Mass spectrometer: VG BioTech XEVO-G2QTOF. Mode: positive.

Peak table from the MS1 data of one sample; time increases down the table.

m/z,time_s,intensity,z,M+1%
141.983,597,3.0e2,-,-
142.124,597,3.4e2,-,-
111.518,598,3.7e2,-,-
186.981,598,5.2e2,-,-
283.262,598,3.3e2,-,-
186.985,598,3.8e2,-,-
139.984,598,5.3e2,-,-
163.037,598,4.0e2,-,-
142.125,599,3.7e2,-,-
112.519,599,3.8e2,-,-
90.502,600,3.7e2,-,-
113.016,600,4.0e2,-,-
186.980,600,3.6e2,-,-
142.123,600,5.5e2,-,-
142.121,601,4.2e2,-,-
182.962,601,3.7e2,-,-
149.027,601,3.9e2,-,-
223.989,602,3.1e2,-,-
283.264,602,3.5e2,-,-
112.520,602,3.4e2,-,-
163.038,602,4.8e2,-,-
184.989,603,6.9e2,-,-
223.986,603,2.9e2,-,-
186.982,603,4.5e2,-,-
91.504,603,3.1e2,-,-
112.518,603,4.2e2,-,-
140.994,604,3.4e2,-,-
139.987,604,7.1e2,-,-
141.983,604,3.8e2,-,-
279.161,605,3.7e2,-,-
223.989,605,3.0e2,-,-
186.983,605,4.4e2,-,-
156.991,606,3.1e2,-,-
279.162,606,3.6e2,-,-
279.158,606,3.0e2,-,-
163.040,606,3.8e2,-,-
113.017,606,5.0e2,-,-
223.992,606,3.2e2,-,-
141.984,607,3.5e2,-,-
186.978,607,3.2e2,-,-
90.506,607,6.7e2,-,-
149.027,607,6.5e2,-,-
184.988,607,7.0e2,1,12
186.983,608,4.4e2,-,-
283.261,609,5.6e2,-,-
223.988,609,4.5e2,-,-
149.024,610,5.6e2,-,-
131.533,610,3.5e2,-,-
283.256,611,3.2e2,-,-
163.039,612,3.6e2,-,-
91.503,614,3.8e2,-,-
130.049,615,3.1e2,-,-
131.532,615,4.6e2,-,-
223.989,615,3.2e2,-,-
284.914,615,3.5e2,-,-
140.995,616,3.4e2,-,-
113.018,617,4.8e2,-,-
186.985,617,3.1e2,-,-
163.038,617,3.9e2,-,-
283.263,618,7.4e2,-,-
186.980,619,4.0e2,-,-
91.503,619,3.7e2,-,-
223.992,619,2.9e2,-,-
131.532,619,3.3e2,-,-
141.983,620,3.8e2,-,-
90.506,620,7.4e2,-,-
91.503,621,4.9e2,-,-
113.016,621,5.0e2,-,-
90.507,621,4.5e2,-,-
283.264,623,6.7e2,-,-
142.128,623,3.0e2,-,-
186.980,623,3.7e2,-,-
283.255,623,3.5e2,-,-
112.517,623,3.3e2,-,-
113.018,625,4.3e2,-,-
141.983,626,3.8e2,-,-
111.522,627,6.3e2,-,-
163.036,627,3.9e2,-,-
131.535,627,3.1e2,-,-
182.961,627,3.3e2,-,-
90.507,628,3.6e2,-,-
255.220,628,3.1e2,-,-
113.016,628,5.5e2,-,-
173.136,628,3.0e2,-,-
173.131,628,4.9e2,-,-
186.981,629,3.7e2,-,-
223.988,629,5.4e2,-,-
91.507,629,3.0e2,-,-
283.252,629,4.0e2,-,-
182.962,629,3.5e2,-,-
91.503,629,3.5e2,-,-
112.518,630,5.0e2,-,-
90.502,630,4.4e2,-,-
131.532,630,3.2e2,-,-
283.270,631,5.3e2,-,-
163.038,631,4.2e2,-,-
223.991,631,3.8e2,1,23
163.040,632,3.7e2,-,-
284.908,632,3.3e2,-,-
283.258,633,6.1e2,-,-
223.988,633,5.1e2,-,-
267.267,633,4.2e2,-,-
186.983,633,3.9e2,-,-
90.507,633,7.3e2,-,-
283.264,633,7.2e2,-,-
113.017,633,6.4e2,-,-
163.038,634,4.2e2,-,-
141.983,634,4.6e2,-,-
91.503,635,3.4e2,-,-
223.985,636,6.1e2,-,-
139.984,636,3.4e2,-,-
163.039,636,4.3e2,-,-
184.992,636,4.4e2,-,-
142.124,637,4.1e2,-,-
223.986,637,5.1e2,-,-
283.263,637,7.0e2,-,-
90.509,638,5.5e2,-,-
112.516,638,3.0e2,-,-
284.913,638,2.9e2,-,-
91.503,639,3.1e2,-,-
223.989,639,5.7e2,-,-
141.983,640,3.1e2,-,-
91.504,640,3.5e2,-,-
101.070,641,3.0e2,-,-
223.986,641,4.2e2,-,-
267.264,642,3.6e2,-,-
91.503,642,4.0e2,-,-
112.521,643,3.7e2,-,-
131.533,643,3.7e2,-,-
141.984,643,3.6e2,-,-
283.261,643,6.2e2,-,-
140.996,643,4.2e2,-,-
284.910,643,4.2e2,-,-
90.502,644,5.7e2,-,-
186.980,644,4.7e2,-,-
113.016,644,5.9e2,-,-
112.518,644,5.1e2,-,-
91.505,644,3.9e2,-,-
351.292,644,3.1e2,-,-
147.931,645,3.1e2,-,-
223.986,645,3.5e2,-,-
283.268,645,4.3e2,-,-
186.978,645,3.1e2,-,-
91.505,646,2.9e2,-,-
284.913,646,3.3e2,-,-
112.520,646,4.8e2,-,-
184.988,646,5.5e2,-,-
184.984,647,4.8e2,-,-
140.993,647,3.2e2,-,-
283.263,647,7.5e2,-,-
255.229,648,2.9e2,-,-
111.521,648,3.4e2,-,-
281.248,649,3.1e2,-,-
224.165,649,4.5e2,-,-
281.254,649,3.0e2,-,-
263.235,650,5.1e2,-,-
255.231,650,5.4e2,-,-
281.260,650,3.8e2,-,-
128.106,651,3.0e2,-,-
245.227,651,4.2e2,-,-
171.149,651,3.9e2,-,-
101.072,652,3.4e2,-,-
297.240,652,5.6e2,-,-
245.226,652,5.5e2,-,-
223.985,652,3.9e2,-,-
363.316,652,3.2e2,-,-
124.087,652,3.0e2,-,-
297.235,653,4.1e2,-,-
466.399,653,3.4e2,-,-
297.248,653,5.0e2,-,-
482.409,653,3.0e2,-,-
265.258,653,3.0e2,-,-
149.019,653,3.9e2,-,-
547.362,653,3.2e2,-,-
373.256,653,3.2e2,-,-
149.924,653,4.9e2,-,-
465.374,653,4.0e2,-,-
658.510,653,3.1e2,-,-
265.247,654,4.5e2,-,-
281.257,654,6.5e2,-,-
503.325,654,3.3e2,-,-
235.204,654,3.8e2,-,-
241.212,654,3.1e2,-,-
466.409,654,2.9e2,-,-
279.231,654,5.6e2,-,-
459.306,654,4.7e2,-,-
153.124,654,4.5e2,-,-
422.380,654,3.1e2,-,-
223.983,654,4.0e2,-,-
109.100,654,3.4e2,-,-
282.249,654,3.0e2,-,-
518.369,654,3.0e2,-,-
255.232,654,6.0e2,-,-
249.256,654,7.4e2,1,25
421.353,654,4.7e2,-,-
265.249,654,4.1e2,-,-
149.024,656,6.6e2,-,-
293.214,656,3.0e2,-,-
128.108,656,4.3e2,-,-
123.115,656,3.3e2,-,-
